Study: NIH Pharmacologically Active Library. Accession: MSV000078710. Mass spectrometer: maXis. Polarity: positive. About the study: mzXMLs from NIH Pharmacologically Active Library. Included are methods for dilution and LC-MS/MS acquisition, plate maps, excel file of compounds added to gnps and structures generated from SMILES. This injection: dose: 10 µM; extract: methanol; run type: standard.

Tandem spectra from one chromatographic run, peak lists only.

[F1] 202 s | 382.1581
|Mass|Abund|
|-----|-----|
|112.111|100|
|113.118|12|
|119.023|14|
|121.101|12|
|125.014|85|
|156.100|14|
|159.056|36|
|190.138|17|
|202.114|24|
|219.064|14|
|228.175|16|
|237.008|13|
|245.154|14|
|271.062|34|
|279.886|15|
|283.060|28|
|285.063|18|
|353.128|13|

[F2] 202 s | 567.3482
|Mass|Abund|
|-----|-----|
|74.092|58|
|95.085|63|
|101.055|57|
|145.070|63|
|158.958|63|
|161.058|53|
|202.109|100|
|239.093|59|
|245.149|49|
|247.854|54|
|275.026|53|
|284.195|91|
|285.177|51|
|306.904|57|
|351.951|48|
|397.019|54|
|485.286|99|
|486.271|59|

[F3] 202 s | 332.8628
|Mass|Abund|
|-----|-----|
|99.043|54|
|102.058|37|
|110.101|31|
|115.043|64|
|123.118|89|
|124.121|32|
|126.075|33|
|143.097|31|
|145.053|61|
|150.096|31|
|159.064|55|
|172.126|32|
|177.903|34|
|198.926|31|
|202.104|72|
|216.124|100|
|227.136|41|
|228.143|30|

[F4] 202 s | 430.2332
|Mass|Abund|
|-----|-----|
|60.030|19|
|91.053|21|
|99.044|21|
|102.090|48|
|115.035|28|
|123.123|15|
|145.048|25|
|159.066|45|
|160.062|19|
|203.023|15|
|216.126|100|
|217.142|18|
|240.094|15|
|255.053|14|
|274.848|14|
|295.184|18|
|323.218|14|
|340.053|16|

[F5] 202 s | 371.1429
|Mass|Abund|
|-----|-----|
|86.093|52|
|95.085|32|
|102.058|31|
|102.091|80|
|113.107|43|
|115.039|33|
|116.101|42|
|123.117|100|
|128.056|35|
|132.104|47|
|140.138|32|
|144.060|39|
|145.058|35|
|186.182|34|
|197.083|31|
|202.104|79|
|329.163|35|
|357.398|44|

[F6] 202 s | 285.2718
|Mass|Abund|
|-----|-----|
|100.043|50|
|102.094|43|
|123.116|53|
|143.091|39|
|145.050|93|
|152.941|46|
|156.098|30|
|170.966|40|
|174.984|32|
|183.125|45|
|202.101|100|
|203.060|43|
|211.117|39|
|227.142|32|
|234.950|36|
|237.870|34|
|255.177|41|
|270.130|38|

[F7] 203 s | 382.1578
|Mass|Abund|
|-----|-----|
|97.893|31|
|98.100|29|
|99.046|26|
|112.111|100|
|123.123|24|
|125.015|66|
|143.089|26|
|159.056|44|
|271.060|55|
|272.057|26|
|273.067|63|
|283.065|50|
|284.062|23|
|285.061|38|
|324.210|26|
|351.129|24|
|353.134|24|
|354.128|31|

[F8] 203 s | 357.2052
|Mass|Abund|
|-----|-----|
|99.042|27|
|102.089|31|
|115.036|11|
|123.116|30|
|126.051|11|
|143.094|66|
|144.080|15|
|145.050|21|
|159.065|93|
|160.066|9|
|176.090|14|
|184.134|9|
|202.108|31|
|203.106|9|
|216.123|100|
|245.153|9|
|324.208|13|
|341.232|9|

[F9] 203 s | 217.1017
|Mass|Abund|
|-----|-----|
|111.051|43|
|112.987|38|
|121.069|30|
|139.028|35|
|152.956|20|
|155.067|100|
|175.939|28|
|184.897|9|

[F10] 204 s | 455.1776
|Mass|Abund|
|-----|-----|
|55.030|7|
|145.082|6|
|146.016|7|
|211.033|7|
|212.078|8|
|214.948|8|
|234.770|6|
|237.122|8|
|238.199|6|
|239.089|100|
|239.152|6|
|239.876|9|
|240.091|11|
|243.912|7|
|298.200|11|
|307.005|6|
|355.076|7|
|394.852|6|

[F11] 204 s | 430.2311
|Mass|Abund|
|-----|-----|
|94.036|25|
|102.094|33|
|115.040|14|
|118.836|15|
|123.116|17|
|128.939|17|
|140.107|20|
|143.091|21|
|159.064|50|
|160.069|33|
|173.012|16|
|175.066|16|
|216.120|100|
|217.063|15|
|217.127|20|
|218.130|16|
|242.137|15|
|390.046|15|

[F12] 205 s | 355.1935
|Mass|Abund|
|-----|-----|
|95.066|12|
|95.869|12|
|99.044|22|
|100.051|16|
|109.059|12|
|115.036|13|
|123.117|34|
|126.049|13|
|134.093|20|
|144.080|100|
|144.108|13|
|145.047|25|
|156.103|12|
|212.124|13|
|216.120|12|
|248.061|12|
|306.155|13|
|322.960|14|
